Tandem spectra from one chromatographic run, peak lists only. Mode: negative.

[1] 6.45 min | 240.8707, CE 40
202.0788/100;203.0873/85;201.0713/60;240.8710/51;59.0140/14;162.8934/8;202.0552/3;219.0817/3

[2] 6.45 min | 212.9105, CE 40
203.0872/100;202.0788/99;201.0717/46;78.9592/41;168.9216/25;53.9154/4;201.8839/4

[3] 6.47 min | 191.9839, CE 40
59.0139/100;132.9701/11;176.9610/10;174.9008/9;105.0835/5

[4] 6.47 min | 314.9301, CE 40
203.0871/100;202.0788/88;116.9288/63;201.0711/44;194.9067/4;114.9340/4;309.2614/3;222.8827/3

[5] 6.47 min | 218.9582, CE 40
202.0788/100;201.8503/98;203.0874/90;201.0716/54;116.9287/43;162.9161/38;118.9259/25;178.9111/19;117.9293/12;177.9035/9;159.9458/8;200.9322/8;59.0142/8;144.9062/7;100.9339/6;115.9558/5;174.9692/5;176.8957/4;199.8512/4;140.9759/3

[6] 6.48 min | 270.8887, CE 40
203.0867/100;202.0788/93;114.9340/55;201.0714/45;270.8896/14;115.0888/3;108.0006/3

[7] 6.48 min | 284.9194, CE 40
202.0788/100;203.0871/93;116.9286/61;201.0712/49;202.9780/4;266.0935/4;59.0138/4;260.0984/4;248.9388/3;85.1101/3;128.8888/3;74.0902/3;202.0565/2

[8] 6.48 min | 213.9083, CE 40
202.0788/100;203.0868/86;78.9591/60;201.0715/48;169.9186/15;213.9086/11;59.0139/4

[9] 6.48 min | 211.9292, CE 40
202.0788/100;203.0871/100;201.0712/57;167.9275/16;185.9404/11;64.9704/11;59.0141/10;152.9161/8;169.9091/6;141.0015/5;63.9626/5;108.9265/5;187.9200/3;125.9342/3;76.1105/3

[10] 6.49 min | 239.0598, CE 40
202.0788/100;203.0874/93;223.0285/49;201.0718/49;59.0139/44;116.9288/41;118.9263/15;194.9059/14;115.9211/10;91.0224/5;142.9261/4;117.9289/4;160.8942/4;74.9911/3

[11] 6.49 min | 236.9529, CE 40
116.9285/100;59.0138/57;203.0868/16;202.0788/16;201.0710/9;60.0172/5;162.9157/4;99.9255/3;133.9677/3;177.9579/3;100.9335/2;177.9032/2

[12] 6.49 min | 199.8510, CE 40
199.8515/100;99.9258/32;108.9223/4

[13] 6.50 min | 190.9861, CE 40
131.9729/100;111.0094/91;59.0141/76

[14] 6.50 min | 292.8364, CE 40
203.0874/100;202.0788/90;201.0716/42;274.8258/26;257.8250/8;116.9286/7;221.1558/6;292.8362/5;190.8599/5;114.9348/5;96.9600/4;220.1460/4;236.1063/4;176.8964/4;279.3151/3;233.8799/3

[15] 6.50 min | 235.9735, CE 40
116.9286/100;59.0138/60;202.0788/18;203.0869/15;201.0716/8;60.0172/5;162.9160/4;177.9582/3;133.9680/3;99.9261/3;177.9037/2;100.9336/2

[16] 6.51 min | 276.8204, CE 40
202.0788/100;203.0871/100;201.0714/52;276.8215/12;259.8175/8;78.9592/5;116.9291/4;219.0802/4;194.9379/4;194.1207/3;259.8502/3

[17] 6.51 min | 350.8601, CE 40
202.0788/100;203.0871/100;116.9287/78;201.0713/45;332.8491/5;194.9060/4;219.0812/3;111.1049/3;56.9878/3

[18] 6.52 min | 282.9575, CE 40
203.0873/100;202.0788/93;201.0717/55;78.9592/26;200.9554/19;59.0140/18;201.0270/3;219.0500/3;68.9609/3;54.0203/3;86.0846/3;108.0525/3

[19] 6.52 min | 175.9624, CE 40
87.9831/100;105.9491/66;131.9729/52;165.2450/50

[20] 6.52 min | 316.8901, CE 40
203.0870/100;202.0788/92;116.9286/86;201.0717/41;194.9066/16;59.0141/11;229.1605/9;203.1108/5;176.8960/5;298.8807/5;117.9294/4;85.8662/3;126.9005/3

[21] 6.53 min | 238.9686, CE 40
203.0868/100;202.0788/93;223.0284/55;201.0713/48;116.9285/44;59.0139/44;194.9070/14;115.9209/11;118.9272/11;160.8928/5;91.0222/5;142.9252/4;99.9253/4;202.9782/4;176.8947/3

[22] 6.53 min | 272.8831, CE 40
116.9287/100;272.8835/25;202.0788/15;203.0872/15;201.0714/8;254.8730/3;236.8624/3

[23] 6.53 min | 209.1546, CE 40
203.0868/100;202.0788/91;201.0714/58;209.1553/8

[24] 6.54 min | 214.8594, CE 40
203.0872/100;202.0788/98;197.8570/94;214.8596/67;201.0717/50;114.9344/40;116.9288/35;78.9590/9;170.9162/5;201.0498/3;202.9779/2;50.0609/2

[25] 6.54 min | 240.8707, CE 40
203.0869/100;202.0788/92;201.0711/54;240.8711/29;59.0139/6;162.8945/5;202.9778/3;225.0251/3;203.0526/3;113.8878/2;219.0815/2

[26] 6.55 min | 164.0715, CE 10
164.0712/100;147.0460/27

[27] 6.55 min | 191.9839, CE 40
59.0139/100;132.9714/9;176.9619/9;62.1500/6;53.8301/5;105.7110/5;59.5446/5

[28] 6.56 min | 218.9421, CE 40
202.0788/100;203.0873/96;201.8506/92;201.0716/55;116.9288/30;118.9262/25;162.9162/25;218.9416/13;117.9290/12;178.9118/9;177.9044/6;159.9455/4;174.9698/4;59.0140/4;100.9338/4;115.9556/3;176.8978/3;99.9262/3;200.9330/2

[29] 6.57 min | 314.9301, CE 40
203.0872/100;202.0788/99;201.0717/47;116.9288/33;114.9343/5;194.9059/4;219.0827/3;202.9772/2;222.8851/2;202.0587/2

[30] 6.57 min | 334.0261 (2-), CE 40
203.0871/100;202.0788/95;128.0355/59;201.0712/56;233.9526/26;234.9496/24;232.9548/17;218.9672/14;304.0613/12;186.9291/11;175.0190/11;362.9980/10;143.0468/9;184.9324/8;99.0564/8;100.0045/7;266.9234/6;97.0410/6;117.9069/6;197.0573/6;216.9691/5;74.0248/5;508.0117/5;607.0663/4;153.0677/4;115.9114/4;186.9485/4;165.9093/4

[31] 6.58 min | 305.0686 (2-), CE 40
143.0463/100;128.0355/94;272.0891/47;202.0788/32;74.0248/32;203.0869/30;99.0565/29;254.0788/24;210.0888/20;179.0465/20;201.0715/15;58.0299/14;160.0076/10;153.0672/9;86.0247/9;146.0459/9;100.0041/8;135.0564/7;175.0183/7;105.9972/7;197.0564/6;129.0388/6;87.0563/6;166.0981/6;141.0670/6;273.0931/6;127.0509/6;144.0504/5

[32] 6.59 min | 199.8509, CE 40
199.8513/100;99.9259/32;133.1074/3;65.0161/3

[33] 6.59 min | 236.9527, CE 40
116.9286/100;59.0139/54;202.0788/38;203.0868/31;201.0715/16;60.0173/7;138.9876/6;162.9164/5;99.9260/3;100.9339/3;177.9581/2;177.9029/2

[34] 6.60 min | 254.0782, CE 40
202.0788/100;203.0872/91;201.0715/45;202.0534/4;74.0249/4;202.0272/3;201.9861/3;87.0800/3;57.9479/3

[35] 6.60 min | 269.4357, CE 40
202.0788/100;203.0875/99;78.9592/58;201.0715/50;111.0205/17;233.8547/6;202.0538/6;196.8937/5

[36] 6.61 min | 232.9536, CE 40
203.0870/100;202.0788/90;201.0715/48;57.0515/3;107.0257/3;108.1307/3

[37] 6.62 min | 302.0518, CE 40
202.0788/100;203.0869/91;201.0713/51;110.0249/49;240.0536/7;128.0360/6;293.2544/4

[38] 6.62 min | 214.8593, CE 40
197.8566/100;202.0788/75;203.0870/68;214.8595/66;201.0711/39;114.9341/38;116.9287/36;97.9317/3;203.0325/3;133.9789/2

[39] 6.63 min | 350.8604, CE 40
202.0788/100;203.0870/97;116.9287/70;201.0714/42;147.1109/4;118.8823/4;136.0852/4;350.8600/4;139.8850/3;81.8734/3

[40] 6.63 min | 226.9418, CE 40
203.0870/100;202.0788/93;78.9592/83;201.0711/48;226.9420/21;117.0302/4;158.1355/3;100.9569/3;219.1702/3

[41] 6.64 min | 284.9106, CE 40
202.0788/100;203.0867/96;201.0710/53;116.9285/51;196.8946/45;78.9592/9;164.9051/7;178.8840/7;202.0557/7;204.9547/3

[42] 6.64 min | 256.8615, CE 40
203.0868/100;202.0788/92;201.0717/58;78.9594/18;256.8623/11;96.9701/5

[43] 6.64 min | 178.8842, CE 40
78.9591/100

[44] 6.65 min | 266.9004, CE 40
203.0873/100;202.0788/97;196.8951/71;201.0711/51;78.9593/22;222.8838/14;238.8787/14;178.8847/9;248.8983/6;203.0497/4;237.9565/3

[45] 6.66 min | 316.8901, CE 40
116.9287/100;203.0873/70;202.0788/61;201.0717/32;194.9061/26;78.9593/7;298.8805/6;176.8962/5;117.9287/4;229.1602/3;219.0830/3;59.0140/2;142.9258/2

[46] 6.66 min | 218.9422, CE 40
201.8503/100;202.0788/70;203.0872/67;116.9288/37;201.0715/36;162.9160/27;118.9263/27;218.9423/16;117.9291/12;178.9111/10;200.9324/6;159.9461/4;59.0140/4;144.9057/4;115.9553/3;177.9041/3;174.9694/3;100.9341/3;101.0191/2

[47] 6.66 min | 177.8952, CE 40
78.9594/100;59.0142/73

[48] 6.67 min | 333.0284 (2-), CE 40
202.0788/100;203.0870/98;201.0713/51;128.0353/25;232.9538/22;184.9334/9;264.9260/7;115.9110/6;143.0471/6;216.9715/5;116.9292/5;304.0625/5;271.2708/3;97.1954/3;520.7353/3;53.3327/3;176.4397/3;117.7081/3

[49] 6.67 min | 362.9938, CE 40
203.0866/100;202.0788/95;201.0714/55;233.9525/28;362.9945/7;116.9288/6;221.7956/3

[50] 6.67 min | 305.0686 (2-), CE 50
202.0788/100;203.0871/86;201.0719/46;143.0466/17;128.0356/16;74.0250/8;210.0874/4;179.0471/4;178.9044/4;86.0248/3;272.0877/3;114.7632/3;57.5206/3;230.2761/3;58.1481/3;402.1021/3;132.1320/3;99.7241/3;54.5796/2;56.9099/2

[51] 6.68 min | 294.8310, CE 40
202.0788/100;203.0875/91;277.8211/67;201.0712/57;260.8180/24;116.9290/13;117.9290/10;78.9597/7;195.9061/6;277.8574/5;177.8956/4;194.9069/4;55.0562/3;80.0490/3;176.8942/3

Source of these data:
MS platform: Thermo Orbitrap Exploris 120
Sample: run type: pooled QC; chromatography: HILIC; Atlantis Premier BEH Z-HILIC Column (2.1 × 100 mm, 1.7 μm); material: Colon
Title: Metabolic Flux Analysis of Glycolysis and the Pentose Phosphate Pathway Using U-¹³C-Glucose Stable Isotope Tracing in WT type and TIGAR-knockout HIEC-6 cells
